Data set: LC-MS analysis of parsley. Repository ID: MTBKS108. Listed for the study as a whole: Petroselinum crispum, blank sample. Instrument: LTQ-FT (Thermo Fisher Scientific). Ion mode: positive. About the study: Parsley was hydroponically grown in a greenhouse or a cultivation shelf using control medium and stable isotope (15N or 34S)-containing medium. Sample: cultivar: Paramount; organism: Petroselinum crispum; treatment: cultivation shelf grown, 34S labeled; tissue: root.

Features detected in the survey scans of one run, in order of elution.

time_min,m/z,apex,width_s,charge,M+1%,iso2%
54.47,1053.3765,2.8e4,29,-,-,-
54.47,439.6687,1.3e4,71,-,-,-
54.55,849.2907,3.1e4,39,-,-,-
54.64,416.1167,1.1e5,39,1,21,-
54.64,584.2427,9.6e4,20,-,-,-
54.64,519.2118,3.2e4,121,-,-,-
54.64,184.0892,1.6e4,80,-,-,-
54.72,438.1592,1.6e5,43,2,42,-
54.72,669.2170,1.5e5,39,1,43,-
54.72,816.2960,4.3e4,30,1,42,-
54.72,876.3196,3.1e4,44,1,44,-
54.80,820.3042,1.5e5,41,1,34,-
54.80,481.1351,2.4e4,41,-,-,-
54.80,760.2746,1.6e4,29,-,-,-
54.80,518.0880,1.5e4,47,-,-,-
54.89,774.2910,1.0e5,48,-,-,-
54.89,857.2985,5.9e4,20,-,-,-
54.89,540.2533,5.4e4,41,-,-,-
54.89,431.1703,3.3e4,25,-,-,-
54.89,437.1628,2.7e4,49,-,-,-
54.89,807.2406,2.0e4,25,-,-,-
54.97,1005.2664,9.5e4,20,1,53,-
54.97,562.0725,2.8e4,96,-,-,-
55.05,742.2783,9.0e4,21,-,-,-
55.05,1120.6175,2.2e4,132,-,-,-
55.13,479.8517,1.5e4,37,-,-,-
55.34,611.2803,1.1e5,25,1,37,-
55.34,517.3014,7.4e4,25,-,-,-
55.34,454.1727,3.8e4,49,2,42,-
55.41,296.2214,3.3e4,34,-,-,-
55.47,710.2839,6.3e4,17,-,-,-
55.47,892.3370,5.6e4,17,1,52,-
55.47,680.3107,4.1e4,17,-,-,-
55.54,800.2777,5.6e4,29,1,45,-
55.54,652.3044,4.4e4,31,-,-,-
55.54,433.2328,3.1e4,31,-,-,-
55.54,760.2716,3.1e4,22,-,-,-
55.54,740.2503,2.3e4,41,-,-,-
55.62,976.3065,2.1e4,67,-,-,-
55.71,775.2873,3.8e4,24,-,-,-
55.71,962.2532,2.9e4,72,-,-,-
55.71,748.6377,1.8e4,61,-,-,-
55.71,518.4652,1.6e4,55,-,-,-
55.82,831.2311,1.5e5,31,-,-,-
55.82,403.3313,6.2e4,17,-,-,-
55.82,761.2677,4.9e4,32,1,44,-
55.82,555.1829,3.8e4,133,-,-,-
55.82,563.8307,1.4e4,60,-,-,-
55.92,586.2581,8.2e4,26,-,-,-
55.92,582.2267,6.9e4,26,-,-,-
56.00,792.2995,8.6e4,49,1,40,-
56.07,566.1621,1.7e4,105,-,-,-
56.15,199.0288,1.4e4,93,-,-,-
56.25,1052.3621,2.2e4,32,1,59,-
56.34,962.2408,2.4e4,43,-,-,-
56.43,454.2423,7.5e4,33,-,-,-
56.43,614.7404,2.6e4,165,-,-,-
56.53,439.3563,1.0e5,33,-,-,-
56.53,964.8228,2.8e4,100,-,-,-
56.53,518.8396,1.4e4,47,-,-,-
56.61,436.2325,8.0e4,33,1,29,-
56.61,747.0905,1.9e4,73,-,-,-
56.70,773.2615,1.2e5,21,-,-,-
56.70,618.2850,5.7e4,27,-,-,-
56.70,784.2771,3.9e4,28,-,-,-
56.70,758.2715,3.7e4,33,1,43,-
56.70,832.3105,3.6e4,38,-,-,-
56.70,519.2123,2.8e4,51,-,-,-
56.80,537.2808,5.7e4,45,-,-,-
56.80,555.6840,2.4e4,115,-,-,-
56.80,602.2495,2.0e4,28,-,-,-
56.80,976.3251,1.5e4,39,1,78,-
56.89,806.3164,6.6e4,40,1,33,-
56.99,261.1849,3.2e4,22,-,-,-
56.99,562.0738,2.1e4,66,-,-,-
57.08,612.6469,2.1e4,44,-,-,-
57.17,549.1736,3.7e4,23,-,-,-
57.17,772.2958,2.4e4,72,-,-,-
57.17,976.3103,2.3e4,23,-,-,-
57.27,964.8306,2.6e4,22,-,-,-
57.27,959.6916,2.0e4,34,-,-,-
57.37,438.2481,4.6e4,21,-,-,-
57.37,581.1629,1.6e4,28,-,-,-
57.46,885.2047,6.6e4,21,-,-,-
57.46,652.3074,6.0e4,21,-,-,-
57.46,453.2580,5.6e4,21,-,-,-
57.46,962.2521,2.5e4,66,-,-,-
57.54,581.2730,6.9e4,38,-,-,-
57.54,802.1321,3.6e4,21,-,-,-
57.54,481.1336,2.0e4,54,-,-,-
57.54,806.2972,1.8e4,32,-,-,-
57.62,784.2839,5.6e4,21,-,-,-
57.62,798.3030,4.9e4,15,-,-,-
57.62,847.0580,1.6e4,54,-,-,-
57.71,479.3474,3.6e4,21,-,-,-
57.71,560.3186,1.8e4,21,-,-,-
57.71,615.7931,1.5e4,104,-,-,-
57.80,247.0962,5.8e4,22,-,-,-
57.80,760.2762,3.6e4,38,-,-,-
57.89,305.1016,1.3e5,27,1,15,-
